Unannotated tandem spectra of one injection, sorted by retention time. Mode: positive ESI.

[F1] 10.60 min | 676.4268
strong (>30%): 325.268 676.431
medium (5-30%): 87.044 97.100 107.086 119.087 124.085 153.131 162.047 193.051 238.814 242.842 282.288 284.810 327.211 343.140 372.249 380.235 413.174 424.881 467.950 483.557 490.059 514.756 519.525 598.892 620.494 623.424

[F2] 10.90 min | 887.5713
strong (>30%): 887.570
medium (5-30%): 176.068 196.007 216.917 226.947 254.050 275.885 293.867 313.178 343.892 353.786 395.230 411.749 443.228 475.293 546.900 553.392 554.375 559.505 589.482 617.047 632.339 704.952 709.933 723.557 752.492 817.123 886.008

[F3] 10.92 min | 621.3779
strong (>30%): 313.181 553.391 619.369
medium (5-30%): 86.091 89.106 97.970 104.999 117.089 314.181 314.216 315.185 315.221 342.073 359.900 452.732 491.018 531.395 532.410 552.408 554.393 555.392 563.546 571.497 617.414 618.653 619.182 619.447 621.381

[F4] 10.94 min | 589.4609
strong (>30%): 587.546
medium (5-30%): 118.098 128.064 134.997 157.145 199.133 200.859 208.125 232.106 233.170 256.910 273.187 310.301 333.222 367.695 399.136 430.303 441.672 452.199 460.329 468.960 492.314 497.803 525.340 543.348 563.376 587.328 587.449

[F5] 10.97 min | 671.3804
strong (>30%): 671.383
medium (5-30%): 122.097 132.130 141.101 162.047 174.051 175.131 176.064 177.085 191.004 250.168 281.303 283.270 301.025 313.182 313.263 325.272 385.860 401.757 438.256 439.176 465.312 553.396 554.405 554.442 627.978 647.425 669.447

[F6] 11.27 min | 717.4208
strong (>30%): 497.281 498.280
medium (5-30%): 59.031 109.099 137.097 150.013 150.140 152.114 195.106 203.083 221.183 268.818 311.292 312.040 325.254 336.014 344.850 500.303 545.486 556.644 605.305 606.301 661.349 662.367 669.439 714.424 714.478 717.424

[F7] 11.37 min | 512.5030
strong (>30%): 176.062 469.375 512.498
medium (5-30%): 89.062 93.032 114.150 134.999 175.034 184.899 189.179 192.140 204.993 254.256 256.260 269.989 280.869 283.260 285.076 287.093 302.005 311.008 311.287 317.131 357.144 393.827 470.376 509.331 509.350

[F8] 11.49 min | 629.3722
strong (>30%): 629.373
medium (5-30%): 132.988 143.064 158.970 175.128 202.950 304.155 312.040 315.234 324.280 342.213 349.228 396.029 396.844 406.943 419.318 444.987 454.447 474.249 476.455 482.934 513.439 527.465 536.821 563.469 567.409 626.547 627.770

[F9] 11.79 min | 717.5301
strong (>30%): 530.373 531.375 586.438 587.443
medium (5-30%): 130.157 135.005 163.035 168.141 195.011 204.923 218.910 324.280 349.150 354.392 395.242 474.315 474.374 474.406 475.309 476.308 476.355 515.247 532.378 579.490 588.442 589.274 650.803 667.087

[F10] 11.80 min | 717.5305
strong (>30%): 474.311 530.372 586.436 587.435
medium (5-30%): 129.101 130.158 133.982 145.085 158.971 195.001 216.928 226.022 254.890 270.971 287.990 314.016 336.218 355.991 394.948 416.339 418.249 429.387 475.319 524.151 525.827 531.374 532.374 588.442

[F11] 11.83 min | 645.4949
strong (>30%): 608.419
medium (5-30%): 80.952 85.014 132.988 146.169 158.961 200.172 200.946 204.066 208.888 216.927 243.943 256.906 280.882 292.960 299.013 299.058 309.166 314.869 354.960 378.816 531.364 583.121 586.425 602.866 603.848 627.468 643.434

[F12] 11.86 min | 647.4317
strong (>30%): 608.419
medium (5-30%): 134.996 158.971 182.958 197.118 264.982 272.031 273.206 304.986 312.032 326.872 370.803 371.309 403.172 462.182 478.330 496.751 553.310 592.383 595.669 601.705 608.518 609.419 609.498 610.424 628.574 644.542 647.431

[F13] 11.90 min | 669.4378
strong (>30%): 669.436
medium (5-30%): 145.085 176.062 203.128 206.140 213.979 216.950 270.972 284.265 298.983 326.945 350.221 383.782 407.316 437.176 457.299 519.978 523.479 550.494 587.457 601.040 601.986 648.428 663.918 665.943 666.523 666.594 667.123

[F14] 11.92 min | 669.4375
strong (>30%): 669.439
medium (5-30%): 135.006 162.049 177.064 193.084 219.124 260.943 271.979 283.265 284.267 297.266 351.247 476.280 501.415 506.368 530.366 539.887 579.498 585.837 611.528 620.849 646.418 663.399 666.428 666.670 667.419 667.499 667.539

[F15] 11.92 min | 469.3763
strong (>30%): 59.019 128.986 135.001 176.067 184.889 198.990 211.260 212.241 264.019 284.807 286.817 287.176 375.177 401.024 406.797 413.314 423.181 425.142 427.272 427.412 453.806 466.247 466.440 466.543 467.549

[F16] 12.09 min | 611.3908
strong (>30%): 609.326 609.419
medium (5-30%): 86.093 169.878 176.066 218.913 226.959 240.979 284.902 306.030 357.006 362.939 363.708 409.924 410.991 417.099 456.955 472.044 525.364 531.011 542.946 549.199 560.997 565.576 568.864 609.001 609.487 611.399

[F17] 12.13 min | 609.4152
strong (>30%): 609.414
medium (5-30%): 101.059 135.003 158.971 162.051 176.039 176.064 206.890 213.110 250.935 260.942 268.977 270.979 282.283 283.276 307.128 310.309 335.941 337.108 341.204 359.223 420.877 441.235 479.252 555.770 579.540 583.222 585.653

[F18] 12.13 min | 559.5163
strong (>30%): 559.515
medium (5-30%): 117.061 128.959 135.001 158.964 162.051 176.062 180.057 184.980 188.929 200.859 223.094 226.954 240.974 242.003 259.042 268.818 282.290 291.078 378.425 425.211 463.880 502.594 513.355 515.314 521.359 557.402 557.506

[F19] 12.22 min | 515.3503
strong (>30%): 176.063 283.261 515.354
medium (5-30%): 107.967 128.952 135.003 158.969 174.016 177.069 229.234 256.260 257.269 261.029 284.294 300.069 311.285 336.816 378.990 381.731 397.797 447.299 469.329 471.286 496.025 498.006 512.501 513.417 513.464

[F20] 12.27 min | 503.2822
strong (>30%): 503.279
medium (5-30%): 81.042 90.977 96.922 126.032 135.117 162.053 162.992 163.055 170.957 175.034 176.067 180.998 184.887 187.929 188.062 191.032 226.956 289.159 300.976 386.954 418.980 439.193 457.277 458.276 501.330 501.429 501.466

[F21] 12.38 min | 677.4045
strong (>30%): 677.409
medium (5-30%): 62.039 90.976 135.002 168.048 177.051 204.089 215.108 235.126 269.994 270.974 312.050 317.297 340.034 363.952 377.169 392.877 396.926 399.806 405.967 408.129 419.272 597.383 607.042 608.398 621.314 655.216 657.686

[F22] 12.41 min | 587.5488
strong (>30%): 587.547
medium (5-30%): 124.118 128.959 135.001 158.963 160.971 162.995 174.014 175.028 176.065 184.887 216.918 226.953 272.136 287.003 296.900 298.024 314.863 383.136 402.116 413.295 499.290 504.215 523.074 545.389 565.378 584.397 585.445

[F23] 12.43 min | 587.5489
strong (>30%): 587.545
medium (5-30%): 53.019 131.167 132.986 134.018 134.998 148.939 148.966 150.977 158.995 162.050 175.031 176.065 177.067 185.986 216.918 226.950 239.235 256.923 272.938 284.259 285.285 331.259 352.845 383.121 449.380 584.868 585.545

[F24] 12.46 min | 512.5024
strong (>30%): 135.004 158.962 162.051 175.034 176.064 181.955 184.887 256.263 257.261 274.876 283.267 298.806 309.273 311.294 372.170 445.307 469.358 512.496
medium (5-30%): 177.068 178.074 220.960 252.988 258.289 282.280 402.979 408.927 460.272 470.367

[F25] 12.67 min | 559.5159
strong (>30%): 135.001 559.513
medium (5-30%): 90.977 107.964 137.006 156.980 175.028 176.068 201.110 216.928 218.921 257.933 263.195 268.958 269.029 270.973 323.152 330.834 341.201 343.135 354.863 366.966 460.931 494.384 515.327 519.369 544.933 557.443

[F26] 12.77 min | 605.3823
strong (>30%): 537.392 603.406
medium (5-30%): 108.026 130.124 171.131 179.152 242.279 337.086 439.167 525.129 537.294 538.395 539.399 540.399 541.856 563.153 563.422 595.621 602.554 603.496 603.653 605.376
weak (<5%): 473.309 517.477 530.857 541.407 547.344 603.804

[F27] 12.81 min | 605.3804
strong (>30%): 537.392 603.405
medium (5-30%): 189.104 229.141 242.278 268.990 295.199 305.194 348.740 361.211 379.191 414.486 420.249 453.326 459.382 474.377 487.095 535.778 538.316 538.393 538.473 539.397 539.485 553.855 585.509 587.314 602.524 605.381

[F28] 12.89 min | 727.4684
strong (>30%): 685.436 686.440
medium (5-30%): 127.150 165.100 182.945 193.117 203.127 206.151 210.058 215.144 216.924 233.198 264.181 338.966 352.882 357.190 531.776 537.395 540.378 576.470 661.324 684.877 685.319 687.440 723.429 724.980 725.816 727.474

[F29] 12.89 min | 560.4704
strong (>30%): 149.041 162.082 175.028 234.036 236.852 251.166 279.186 282.297 286.986 349.206 412.818 419.209 429.281 442.730 447.031 457.274 475.397 476.920 515.315 515.401 516.313 517.384 518.329 525.405 536.849 557.461 558.356 558.490

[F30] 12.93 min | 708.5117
strong (>30%): 551.328 607.396 608.398 663.449 664.453
medium (5-30%): 140.069 178.119 324.287 329.156 336.952 368.935 369.240 439.212 470.869 495.263 496.265 538.392 551.391 552.332 554.326 584.208 609.399 610.398 665.462 666.471 705.443 705.817 706.583

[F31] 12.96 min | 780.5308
strong (>30%): 495.264 607.391 608.389 663.452 664.453
medium (5-30%): 44.951 87.042 90.982 115.085 118.084 200.119 234.179 244.161 292.236 336.207 342.057 380.738 382.462 388.237 417.236 496.269 551.326 552.331 553.342 606.465 609.394 663.373 665.453

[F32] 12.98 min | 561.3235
strong (>30%): 559.383 561.322
medium (5-30%): 80.951 135.006 162.048 174.946 176.060 177.006 197.998 202.106 218.912 226.953 296.907 310.307 335.195 336.809 396.063 399.239 446.236 451.095 457.272 461.243 493.231 513.370 514.583 515.311 559.472 559.510

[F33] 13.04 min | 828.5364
strong (>30%): 166.096
medium (5-30%): 100.042 124.084 125.087 148.087 152.062 162.099 163.098 163.121 165.112 165.156 167.097 167.117 168.096 234.096 387.222 459.318 495.280 552.332 556.759 606.193 607.376 608.383 663.471 686.440 689.417 701.390 824.533

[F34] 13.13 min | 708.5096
strong (>30%): 495.263 551.327 552.327 607.389 608.392 663.452 664.451
medium (5-30%): 226.949 439.203 496.269 552.385 553.335 609.399 665.458 708.512
weak (<5%): 96.092 176.061 212.782 222.892 235.174 383.131 439.251 457.004 497.273 522.963 580.992 649.089 706.592

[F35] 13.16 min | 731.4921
strong (>30%): 686.436 687.441
medium (5-30%): 82.939 90.980 200.961 226.953 226.991 312.050 331.041 339.281 388.093 392.887 398.326 398.921 526.794 537.492 550.502 566.886 608.398 646.499 685.423 686.510 687.666 688.438 689.452 704.449 727.463 728.478

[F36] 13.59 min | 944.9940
strong (>30%): 86.095 268.166 278.004 346.991 396.091 431.205 494.570 532.256 615.511 646.853 690.103 700.876 707.470 728.542 737.903 738.870 750.718 751.911 751.982 766.481 768.227 788.324 803.838 812.513 830.873 834.860 840.256 944.987

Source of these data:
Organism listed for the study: Homo sapiens
Acquired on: maXis
Preparation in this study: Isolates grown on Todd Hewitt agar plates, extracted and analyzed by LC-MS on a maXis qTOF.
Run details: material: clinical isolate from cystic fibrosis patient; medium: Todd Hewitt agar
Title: CF Strains Todd Hewitt Agar
Keywords: Cystic fibrosis, bacterial isolates
MassIVE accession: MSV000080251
